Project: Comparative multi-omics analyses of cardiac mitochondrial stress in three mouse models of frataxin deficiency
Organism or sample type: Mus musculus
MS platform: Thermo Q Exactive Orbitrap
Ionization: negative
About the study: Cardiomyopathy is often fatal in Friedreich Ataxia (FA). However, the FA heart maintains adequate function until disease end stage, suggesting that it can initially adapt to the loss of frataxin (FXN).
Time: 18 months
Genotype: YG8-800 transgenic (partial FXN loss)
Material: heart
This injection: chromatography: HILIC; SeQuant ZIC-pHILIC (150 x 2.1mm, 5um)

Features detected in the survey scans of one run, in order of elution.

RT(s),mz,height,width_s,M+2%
531,187.072,1.9e5,13,-
531,379.245,1.5e5,10,-
531,540.350,1.4e5,9,-
531,144.103,1.4e5,9,-
531,99.045,9.7e4,11,-
531,223.093,9.0e4,12,-
531,124.999,8.6e4,27,-
531,538.371,8.3e4,7,-
531,204.124,7.4e4,11,-
531,250.130,6.2e4,11,-
531,104.035,4.5e4,105,-
531,341.219,4.3e4,7,-
531,544.309,3.9e4,7,-
531,222.098,3.4e4,7,-
531,463.228,3.1e4,10,-
532,169.098,2.6e5,12,-
532,196.075,2.4e5,12,-
532,201.088,1.6e5,10,-
532,182.013,1.5e5,9,-
532,94.981,1.5e5,15,-
532,542.329,1.1e5,9,-
532,209.030,1.1e5,18,-
532,198.072,7.7e4,12,-
532,154.062,6.1e4,13,-
532,377.266,5.3e4,7,-
532,171.077,4.5e4,18,-
532,180.042,4.4e4,23,-
532,701.455,4.3e4,6,-
532,173.057,3.2e4,16,-
532,221.116,2.8e4,10,-
533,190.036,2.5e5,16,-
533,302.122,2.4e5,17,-
533,130.015,7.5e4,22,-
533,217.119,5.1e4,10,-
533,339.192,4.9e4,11,-
533,139.038,3.2e4,13,-
533,194.095,2.8e4,10,-
535,300.143,1.3e5,16,-
535,118.051,9.5e4,13,-
535,341.172,8.9e4,11,-
535,132.067,5.3e4,14,-
535,141.023,3.7e4,51,-
535,238.093,3.1e4,10,-
536,179.056,2.7e5,10,-
536,281.108,1.4e5,6,-
536,263.097,1.0e5,6,-
536,198.090,9.1e4,6,-
536,208.119,6.6e4,6,-
536,308.099,3.4e4,12,-
536,239.077,2.7e4,17,-
537,343.187,2.3e5,6,-
537,155.082,6.0e4,11,-
537,423.175,5.9e4,7,-
537,360.130,5.5e4,7,-
537,345.094,3.6e4,11,-
537,163.040,3.4e4,82,-
537,236.077,3.3e4,10,-
537,326.109,2.7e4,5,-
538,215.033,4.0e5,14,32
538,237.098,1.9e5,11,-
538,327.130,4.9e4,14,-
538,319.143,3.7e4,5,-
538,228.085,2.8e4,16,-
540,262.070,2.7e5,10,-
540,242.052,1.2e5,9,-
540,94.972,1.0e5,261,-
540,138.023,7.3e4,14,-
540,383.122,3.4e4,5,-
541,344.073,8.2e4,9,-
541,265.044,6.5e4,6,-
541,271.105,6.0e4,72,-
541,238.025,5.8e4,9,-
541,272.054,4.6e4,10,-
541,375.104,3.9e4,6,-
541,213.054,3.8e4,12,-
541,284.051,3.8e4,8,-
541,236.992,3.6e4,46,-
541,322.078,2.9e4,9,-
541,391.154,2.9e4,9,-
542,217.003,2.6e5,208,-
542,143.991,1.3e5,16,-
542,253.031,4.5e4,29,-
542,299.073,3.9e4,8,-
542,415.220,2.9e4,16,-
543,126.905,2.7e5,13,-
543,119.947,5.8e4,13,-
543,246.057,4.8e4,48,-
543,177.032,2.7e4,39,-
545,447.035,4.6e4,14,-
545,159.077,4.2e4,19,-
545,284.030,3.2e4,32,-
546,223.020,2.3e5,44,-
546,352.105,1.0e5,43,-
546,365.031,9.0e4,38,-
546,143.021,5.3e4,92,-
546,176.981,3.2e4,39,-
546,124.985,2.9e4,11,-
547,124.986,4.3e4,8,-
548,141.011,3.6e4,20,-
548,225.099,3.5e4,15,-
548,392.093,3.0e4,10,-
550,209.969,3.5e5,10,-
550,137.036,3.0e5,19,-
550,206.994,1.6e5,10,-
550,272.972,1.2e5,6,-
550,253.055,8.2e4,11,-
550,288.998,4.5e4,9,-
550,315.039,2.8e4,6,-
551,250.081,3.2e5,10,-
551,298.957,1.9e5,10,-
551,317.018,1.2e5,10,-
551,226.036,8.9e4,10,-
551,332.084,8.8e4,10,-
551,125.991,8.4e4,10,-
551,316.058,8.3e4,8,-
551,299.007,5.2e4,19,-
551,79.957,4.8e4,11,-
551,336.079,3.3e4,10,-
551,208.070,2.7e4,8,-
552,182.950,7.0e4,11,-
552,359.145,4.9e4,6,-
552,310.089,3.7e4,10,-
552,342.043,3.4e4,9,-
552,376.934,3.1e4,9,-
554,283.036,4.9e4,8,-
554,348.104,2.8e4,6,-
555,442.078,1.3e5,10,13
555,167.035,9.0e4,21,-
555,158.046,7.9e4,26,-
555,173.082,5.1e4,26,-
555,307.071,3.8e4,12,-
555,326.122,3.8e4,9,-
556,89.027,1.2e5,13,-
556,145.062,7.0e4,12,-
556,202.083,5.3e4,14,-
556,464.060,3.5e4,12,-
556,417.571,3.1e4,26,-
556,89.008,2.9e4,72,-
557,108.997,1.4e5,13,-
557,199.038,1.3e5,9,-
557,255.096,5.5e4,9,-
557,103.015,5.1e4,14,-
559,343.025,2.8e4,11,-
560,214.996,1.2e5,12,-
560,193.013,9.6e4,11,-
560,97.004,5.1e4,13,-
560,368.124,4.7e4,13,-
560,376.118,4.6e4,9,-
560,158.034,4.5e4,13,-
560,216.992,3.4e4,12,-
560,140.010,3.3e4,14,-
560,381.051,3.2e4,14,-
560,195.010,3.1e4,9,-
560,261.022,2.8e4,11,-
561,239.040,3.6e5,12,-
561,321.043,1.6e5,13,-
561,114.031,1.6e5,12,-
561,220.032,1.0e5,12,-
561,296.998,4.9e4,13,-
561,337.063,4.7e4,9,-
561,403.046,4.6e4,13,-
561,202.985,3.8e4,12,-
561,419.065,3.4e4,11,-
561,283.103,2.7e4,8,-
563,216.099,4.9e4,11,-
563,242.014,4.7e4,12,-
564,285.045,3.6e4,13,-
564,371.137,3.0e4,8,-
565,171.066,2.8e5,12,-
565,241.093,1.3e5,12,-
565,168.034,5.0e4,11,-
565,225.055,5.0e4,11,-
567,89.027,1.0e5,37,-
567,149.987,7.4e4,70,-
567,154.947,5.6e4,27,-
567,100.961,4.2e4,61,-
567,127.076,3.5e4,25,-
567,272.098,3.1e4,76,-
567,149.989,3.1e4,19,-
568,383.114,1.7e5,13,-
568,205.083,1.1e5,11,-
568,286.912,6.5e4,25,-
568,173.957,6.3e4,29,-
568,174.955,3.9e4,30,-
569,116.972,1.9e5,46,-
569,175.072,1.7e5,9,-
569,232.979,1.2e5,30,-
569,232.925,6.7e4,24,-
569,246.981,6.3e4,41,-
569,149.988,5.4e4,98,-
569,420.145,5.2e4,15,-
569,272.062,2.8e4,15,-
571,263.012,6.6e4,25,-
571,313.931,6.1e4,20,-
571,387.026,5.2e4,27,-
571,204.970,3.5e4,24,-
571,141.011,3.2e4,41,-
572,305.023,1.2e5,41,-
572,263.032,5.1e4,9,-
572,338.109,3.9e4,8,-
572,266.006,3.7e4,7,-
572,434.108,3.5e4,25,-
572,192.911,3.1e4,17,-
572,198.975,2.9e4,34,-
573,235.954,2.2e5,40,-
573,210.932,1.5e5,29,-
573,272.883,9.0e4,14,-
573,117.929,5.8e4,20,-
573,246.042,3.6e4,9,-
573,345.015,2.9e4,39,-
573,280.978,2.8e4,38,-
575,208.935,4.1e5,29,-
575,164.039,1.7e5,10,-
575,134.895,1.4e5,28,-
575,195.906,1.1e5,17,-
575,152.996,1.0e5,12,-
575,181.009,5.9e4,45,-
575,196.029,3.4e4,14,-
575,288.909,3.1e4,20,-
576,209.934,4.1e4,24,-
577,128.010,6.1e4,22,-
577,302.073,5.5e4,14,-
577,168.005,5.4e4,44,-
577,455.097,4.1e4,14,-
577,220.083,3.6e4,31,-
577,277.051,3.4e4,11,-
577,390.981,2.9e4,6,-
577,344.102,2.8e4,5,-
578,806.131,1.5e5,10,-
578,275.054,1.1e5,11,-
578,136.892,4.3e4,26,-
578,236.078,3.8e4,15,-
578,146.082,3.4e4,10,-
580,140.986,2.1e5,15,-
580,294.068,1.4e5,9,-
580,204.088,7.3e4,11,-
580,234.047,5.8e4,9,-
580,217.108,5.2e4,7,-
580,406.902,3.4e4,20,-
580,376.072,3.2e4,6,-
580,372.971,3.1e4,6,-
581,87.131,3.7e4,7,-
581,959.182,2.7e4,5,-
582,190.018,7.8e4,10,-
582,270.065,6.9e4,9,-
582,937.201,6.5e4,9,-
582,232.094,3.7e4,12,-
582,305.096,3.1e4,5,-
582,259.130,3.0e4,6,-
583,274.177,3.3e5,10,-
583,188.021,2.8e5,11,-
583,391.571,1.9e5,12,-
583,132.030,1.5e5,10,-
583,341.150,1.4e5,28,-
583,365.117,8.6e4,7,-
583,312.130,6.3e4,10,-
583,341.072,5.7e4,9,-
583,240.055,4.3e4,9,-
583,240.081,3.1e4,13,-
585,436.165,1.9e5,9,-
585,454.241,1.4e5,7,-
585,152.044,1.1e5,17,-
585,163.061,7.6e4,12,-
585,379.069,6.4e4,11,-
585,308.099,6.3e4,12,-
585,392.167,4.1e4,6,-
585,304.027,3.6e4,10,-
585,119.030,3.6e4,95,-
586,419.178,2.2e5,8,-
586,211.084,1.3e5,9,-
586,203.104,1.1e5,10,-
586,215.039,8.8e4,11,-
586,540.216,6.6e4,8,-
586,414.183,2.9e4,5,-
587,211.039,3.6e5,11,-
587,118.051,3.1e5,5,-
587,294.993,1.7e5,13,-
587,348.087,1.5e5,10,-
587,299.087,9.3e4,24,-
587,361.007,9.1e4,8,-
587,676.322,7.6e4,10,-
587,118.918,6.4e4,41,-
587,202.083,6.4e4,12,-
587,150.020,5.0e4,106,-
587,293.997,4.0e4,13,-
587,414.171,4.0e4,11,-
587,671.287,3.5e4,7,-
587,309.076,2.7e4,6,-
588,149.045,3.0e5,20,-
588,141.980,1.9e5,13,-
588,293.069,1.8e5,11,-
588,545.253,8.5e4,17,-
588,389.170,3.2e4,10,-
588,152.002,3.2e4,10,-
588,125.900,3.0e4,13,-
588,148.015,2.9e4,104,-
590,310.115,2.8e5,10,-
590,292.072,1.6e5,10,-
590,281.093,7.0e4,10,-
590,938.460,2.9e4,5,-
590,207.034,2.9e4,14,-
591,187.097,4.0e5,11,-
591,649.304,1.3e5,13,-
591,285.083,1.2e5,12,-
591,273.120,8.8e4,11,-
592,103.004,2.0e5,32,-
592,162.041,1.0e5,33,-
592,311.110,9.0e4,13,-
592,780.373,4.1e4,10,-
592,391.021,3.7e4,69,-
593,189.088,2.4e5,11,-
593,124.004,1.8e5,46,-
593,123.902,9.3e4,132,-
593,159.030,5.6e4,41,-
593,911.442,5.2e4,10,-
593,130.043,4.1e4,8,-
593,272.074,3.7e4,19,-
593,130.083,3.4e4,6,-
593,177.048,2.7e4,18,-
594,228.064,4.1e5,10,-
594,130.101,2.7e5,11,-
594,238.050,8.9e4,10,-
594,518.234,5.7e4,11,-
594,299.105,5.6e4,12,-
594,157.014,5.4e4,25,-
594,559.247,4.9e4,15,-
594,155.035,4.4e4,22,-
595,190.072,3.6e5,9,-
595,88.043,3.6e5,9,-
595,107.997,2.6e5,109,-
595,262.128,1.7e5,8,-
595,220.094,6.1e4,9,-
595,180.041,4.9e4,31,-
595,144.038,3.7e4,41,-
595,196.025,3.6e4,6,-
595,137.010,3.3e4,91,-
595,158.939,2.9e4,5,-
597,88.062,2.1e5,5,-
597,916.478,1.8e5,13,-
597,297.108,1.6e5,14,-
597,88.019,1.6e5,11,-
597,282.033,1.3e5,19,-
597,88.045,9.8e4,8,-
597,226.050,6.7e4,14,-
597,153.019,6.3e4,46,-
597,88.031,5.4e4,14,-
598,254.034,1.3e5,24,-
598,212.023,9.5e4,11,-
598,160.061,8.4e4,17,-
598,97.028,7.3e4,11,-
598,304.079,3.6e4,11,-
599,189.040,6.6e4,15,-
599,187.061,5.3e4,22,-
599,113.049,4.7e4,23,-
599,96.020,4.2e4,9,-
599,213.015,3.0e4,6,-
600,118.046,1.5e5,6,-
600,249.120,1.3e5,10,-
600,159.066,1.2e5,32,-
600,179.045,5.9e4,25,-
600,164.994,4.8e4,23,-
600,118.045,4.3e4,8,-
600,380.190,3.5e4,6,-
600,281.249,3.2e4,43,-
600,199.097,3.1e4,12,-
600,158.057,2.9e4,12,-
601,154.055,1.7e5,6,-
601,310.078,8.8e4,11,-
601,232.094,4.0e4,11,-
601,139.051,4.0e4,69,-
601,139.040,3.5e4,25,-
601,152.072,3.0e4,17,-
603,306.100,2.6e5,8,-
603,74.025,2.4e5,12,-
603,72.009,2.0e5,10,-
603,359.151,1.4e5,12,-
603,124.999,1.2e5,25,-
603,142.998,1.0e5,28,-
603,119.048,8.6e4,8,-
603,239.140,8.4e4,47,-
603,305.104,7.8e4,6,-
603,98.007,7.7e4,11,-
603,164.035,6.8e4,129,-
603,378.104,5.7e4,10,-
603,328.078,4.3e4,8,-
603,309.094,4.1e4,7,-
603,185.045,3.6e4,35,-
603,182.046,3.3e4,96,-
603,490.220,3.2e4,8,-
604,126.031,4.0e5,93,-
604,110.036,1.1e5,24,-
604,169.007,8.6e4,11,-
604,202.083,8.1e4,10,-
604,136.051,5.5e4,11,-
604,285.131,5.3e4,8,-
604,241.092,5.0e4,6,-
604,678.339,4.5e4,5,-
604,214.039,4.1e4,6,-
604,188.068,3.8e4,7,-
604,165.067,3.6e4,6,-
